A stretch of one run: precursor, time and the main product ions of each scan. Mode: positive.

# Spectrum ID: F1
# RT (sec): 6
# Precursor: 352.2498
m/z (Th)	RelativeIntensity
59.0624	4
74.0972	100
279.0962	10
317.1723	5
334.1571	7
335.1851	4
352.2471	84

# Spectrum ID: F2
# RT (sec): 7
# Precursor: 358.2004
m/z (Th)	RelativeIntensity
256.9651	52
341.0931	100
358.2044	23

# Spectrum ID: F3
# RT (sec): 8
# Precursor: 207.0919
m/z (Th)	RelativeIntensity
124.0849	39
147.0848	71
148.1171	100
151.0247	14

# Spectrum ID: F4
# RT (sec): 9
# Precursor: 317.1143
m/z (Th)	RelativeIntensity
59.0607	2
98.9754	5
196.9725	2
214.9401	4
237.1857	2
256.9637	42
264.2336	3
298.9560	5
300.2146	3
317.1146	100

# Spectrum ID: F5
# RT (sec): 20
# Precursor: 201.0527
m/z (Th)	RelativeIntensity
71.0509	7
80.9718	14
98.9826	100
99.9786	5
101.0575	6
119.0670	7
127.0135	68
141.0027	4
159.1094	5
201.0489	86

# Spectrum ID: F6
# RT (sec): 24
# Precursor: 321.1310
m/z (Th)	RelativeIntensity
112.8953	10
114.8922	4
136.9411	5
138.9372	28
140.9369	12
220.9400	13
222.9409	7
238.9130	8
246.7841	8
321.1316	100

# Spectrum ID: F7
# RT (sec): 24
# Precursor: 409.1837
m/z (Th)	RelativeIntensity
112.8956	22
114.8927	46
136.9395	16
138.9369	4
210.8720	7
212.8698	27
234.9162	8
308.8515	14
310.8467	100
409.1802	54

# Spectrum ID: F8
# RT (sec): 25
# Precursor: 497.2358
m/z (Th)	RelativeIntensity
136.9399	94
218.9422	70
234.9167	50
300.9461	32
316.9192	100
332.8944	24
398.9226	37
414.8961	8
497.2346	34

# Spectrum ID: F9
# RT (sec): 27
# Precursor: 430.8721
m/z (Th)	RelativeIntensity
136.9397	93
234.9166	100
332.8935	74
430.8708	26

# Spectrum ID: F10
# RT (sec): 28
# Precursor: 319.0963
m/z (Th)	RelativeIntensity
94.9294	6
136.9391	30
138.9374	25
218.9414	7
220.9006	7
220.9405	13
234.9164	8
236.9152	8
274.9077	8
319.0983	100

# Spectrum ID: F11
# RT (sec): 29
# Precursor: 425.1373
m/z (Th)	RelativeIntensity
423.7867	9
425.1344	100

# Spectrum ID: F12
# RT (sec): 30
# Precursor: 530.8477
m/z (Th)	RelativeIntensity
136.9391	73
138.9377	65
176.8751	95
305.0504	80
305.0869	100
317.1240	41
334.8923	42
372.8268	53
469.0070	60
470.8027	50

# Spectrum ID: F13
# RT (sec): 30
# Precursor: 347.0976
m/z (Th)	RelativeIntensity
120.9661	100
287.0768	93
347.0982	80

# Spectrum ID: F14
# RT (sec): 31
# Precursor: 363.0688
m/z (Th)	RelativeIntensity
136.9391	100
303.0497	28
363.0718	21

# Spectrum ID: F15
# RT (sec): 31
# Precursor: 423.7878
m/z (Th)	RelativeIntensity
114.8953	28
176.8739	44
195.1311	27
196.8659	61
325.1346	59
326.1394	36
326.2056	39
363.0610	100
363.0852	87
364.0656	58

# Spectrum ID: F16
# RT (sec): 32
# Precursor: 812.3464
m/z (Th)	RelativeIntensity
425.1355	100
426.1401	98

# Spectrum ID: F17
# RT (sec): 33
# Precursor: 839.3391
m/z (Th)	RelativeIntensity
425.1350	56
453.1661	100
839.3390	12

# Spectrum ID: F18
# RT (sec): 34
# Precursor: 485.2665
m/z (Th)	RelativeIntensity
71.0617	28
99.0906	3
124.9901	7
185.0125	6
245.0491	4
263.0570	4
284.1779	3
409.1620	5
425.1273	38
485.2607	100

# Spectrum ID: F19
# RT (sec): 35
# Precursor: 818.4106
m/z (Th)	RelativeIntensity
119.0853	10
281.1375	6
387.1800	30
404.2060	20
415.2109	100
432.2371	53
818.4104	27

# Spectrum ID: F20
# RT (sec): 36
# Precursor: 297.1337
m/z (Th)	RelativeIntensity
105.0708	8
133.0641	100
149.0223	53
150.0259	59
205.0837	6
206.0887	17
279.1226	12
279.2227	8
280.1633	24
297.1348	83

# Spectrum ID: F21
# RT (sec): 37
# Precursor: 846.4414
m/z (Th)	RelativeIntensity
119.0853	14
135.0801	5
281.1381	13
295.1174	4
397.2006	5
415.2100	100
432.2367	58
846.4403	21

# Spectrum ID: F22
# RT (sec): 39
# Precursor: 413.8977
m/z (Th)	RelativeIntensity
88.1087	9
119.0835	33
119.0883	29
243.1030	22
263.1254	54
267.1245	27
285.1364	32
319.2328	26
396.2031	100
397.2034	86

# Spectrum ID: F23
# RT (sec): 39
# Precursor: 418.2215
m/z (Th)	RelativeIntensity
119.0854	44
120.0889	39
121.0924	10
122.0973	2
135.0791	4
401.1966	3
418.2197	100

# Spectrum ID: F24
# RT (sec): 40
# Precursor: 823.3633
m/z (Th)	RelativeIntensity
409.1584	16
437.1920	100
453.1657	6
823.3751	43

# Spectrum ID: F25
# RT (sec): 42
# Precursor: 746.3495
m/z (Th)	RelativeIntensity
119.0850	10
281.1362	6
415.2098	100
432.2376	47
746.3602	9

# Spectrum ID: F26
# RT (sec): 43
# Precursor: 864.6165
m/z (Th)	RelativeIntensity
415.2125	32
416.2143	26
417.2271	10
431.1968	10
432.2288	23
433.2291	18
450.1714	20
453.1653	17
454.1555	10
864.6166	100

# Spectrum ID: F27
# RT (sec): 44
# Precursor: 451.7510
m/z (Th)	RelativeIntensity
197.1879	41
229.0102	40
239.1528	40
280.2648	36
331.1313	48
395.1082	43
410.1812	35
434.8917	27
435.1653	100
435.1867	86

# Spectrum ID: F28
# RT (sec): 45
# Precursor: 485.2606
m/z (Th)	RelativeIntensity
71.0616	34
283.1760	2
284.1840	1
325.0916	3
425.1368	4
468.3411	3
485.2646	100

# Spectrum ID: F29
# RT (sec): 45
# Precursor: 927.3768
m/z (Th)	RelativeIntensity
453.1614	17
513.1782	100
867.3566	47
927.3815	79

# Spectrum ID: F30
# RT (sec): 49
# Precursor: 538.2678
m/z (Th)	RelativeIntensity
331.1255	11
387.1915	9
395.1078	15
433.1551	18
437.1889	19
451.1632	62
456.1672	13
476.1513	14
493.2097	49
538.2700	100

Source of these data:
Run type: pooled QC
Project: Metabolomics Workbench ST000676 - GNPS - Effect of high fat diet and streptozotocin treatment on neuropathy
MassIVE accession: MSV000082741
